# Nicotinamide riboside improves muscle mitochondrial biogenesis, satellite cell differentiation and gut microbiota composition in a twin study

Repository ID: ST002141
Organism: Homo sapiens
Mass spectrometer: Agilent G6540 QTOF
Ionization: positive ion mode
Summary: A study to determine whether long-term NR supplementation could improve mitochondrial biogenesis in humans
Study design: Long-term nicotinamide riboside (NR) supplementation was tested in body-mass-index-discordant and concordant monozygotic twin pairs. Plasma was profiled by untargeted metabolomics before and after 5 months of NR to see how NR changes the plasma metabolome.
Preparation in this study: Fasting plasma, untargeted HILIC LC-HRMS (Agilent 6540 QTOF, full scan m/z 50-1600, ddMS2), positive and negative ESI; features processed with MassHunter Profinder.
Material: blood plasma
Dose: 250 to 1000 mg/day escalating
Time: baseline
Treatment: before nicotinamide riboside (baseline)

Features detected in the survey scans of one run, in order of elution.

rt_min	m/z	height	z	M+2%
11.80	352.322	6.0e2	-	-
11.80	147.055	4.0e2	-	-
11.80	346.132	3.9e2	-	-
11.81	115.086	3.9e2	-	-
11.82	408.331	5.6e2	-	-
11.82	193.158	4.1e2	-	-
11.82	127.086	3.9e2	-	-
11.82	393.322	3.9e2	-	-
11.82	323.282	3.9e2	-	-
11.83	343.298	8.3e2	-	-
11.83	344.229	6.3e2	-	-
11.83	89.060	5.3e2	-	-
11.83	311.183	4.2e2	-	-
11.83	407.336	4.2e2	-	-
11.83	267.209	3.9e2	-	-
11.84	74.096	6.1e2	-	-
11.84	547.397	5.9e2	-	-
11.84	172.956	5.0e2	-	-
11.84	508.548	4.7e2	-	-
11.84	184.145	4.7e2	-	-
11.84	254.145	4.0e2	-	-
11.85	290.284	5.3e2	-	-
11.85	572.460	4.4e2	-	-
11.85	382.335	4.3e2	-	-
11.86	227.175	1.7e3	-	-
11.86	272.258	7.2e2	-	-
11.86	289.293	7.2e2	-	-
11.86	209.164	6.4e2	-	-
11.86	688.520	5.6e2	-	-
11.86	454.376	5.3e2	-	-
11.86	298.048	4.4e2	-	-
11.88	251.186	6.1e2	-	-
11.88	440.377	5.3e2	-	-
11.88	422.348	5.2e2	-	-
11.88	255.205	4.4e2	-	-
11.89	142.123	6.2e2	-	-
11.89	312.161	5.8e2	-	-
11.89	133.077	5.0e2	-	-
11.89	708.509	4.0e2	-	-
11.90	229.199	1.4e3	-	-
11.90	208.169	7.3e2	-	-
11.90	251.156	5.6e2	-	-
11.90	306.278	5.0e2	-	-
11.90	152.101	3.9e2	-	-
11.91	234.222	8.5e2	-	-
11.91	280.239	5.8e2	-	-
11.91	240.196	5.8e2	-	-
11.91	484.405	5.0e2	-	-
11.91	172.101	4.1e2	-	-
11.91	227.211	3.9e2	-	-
11.91	171.101	3.8e2	-	-
11.92	392.288	5.9e2	-	-
11.92	89.060	5.1e2	-	-
11.92	408.329	5.0e2	-	-
11.93	322.284	1.1e3	-	-
11.93	235.132	5.1e2	-	-
11.93	352.325	4.7e2	-	-
11.93	689.520	4.1e2	-	-
11.94	211.142	6.4e2	-	-
11.94	563.468	4.2e2	-	-
11.94	252.207	3.8e2	-	-
11.95	214.180	9.0e2	-	-
11.95	604.383	8.8e2	-	-
11.95	224.129	7.6e2	-	-
11.95	243.138	7.5e2	-	-
11.95	251.154	6.6e2	-	-
11.95	213.195	5.4e2	-	-
11.95	542.429	4.8e2	-	-
11.95	268.145	3.8e2	-	-
11.96	312.156	7.1e2	-	-
11.96	107.070	4.7e2	-	-
11.96	426.360	4.4e2	-	-
11.97	125.090	1.1e3	-	-
11.97	125.070	5.4e2	-	-
11.97	256.180	4.8e2	-	-
11.97	498.400	4.7e2	-	-
11.97	611.498	4.2e2	-	-
11.98	213.144	1.0e3	-	-
11.98	283.174	5.7e2	-	-
11.98	356.319	5.1e2	-	-
11.98	208.134	4.8e2	-	-
11.98	421.351	4.0e2	-	-
11.98	153.101	3.8e2	-	-
11.98	100.112	3.8e2	-	-
11.99	322.288	8.4e2	-	-
11.99	198.158	6.9e2	-	-
11.99	508.544	5.8e2	-	-
11.99	251.157	5.6e2	-	-
11.99	128.071	4.0e2	-	-
11.99	297.243	3.8e2	-	-
12.00	171.149	6.4e2	-	-
12.00	423.349	4.4e2	-	-
12.00	202.181	4.4e2	-	-
12.01	216.196	6.7e2	-	-
12.01	280.235	5.1e2	-	-
12.01	382.337	4.6e2	-	-
12.02	238.193	4.2e2	-	-
12.03	199.129	1.3e3	-	-
12.03	364.307	8.0e2	-	-
12.03	223.990	5.9e2	-	-
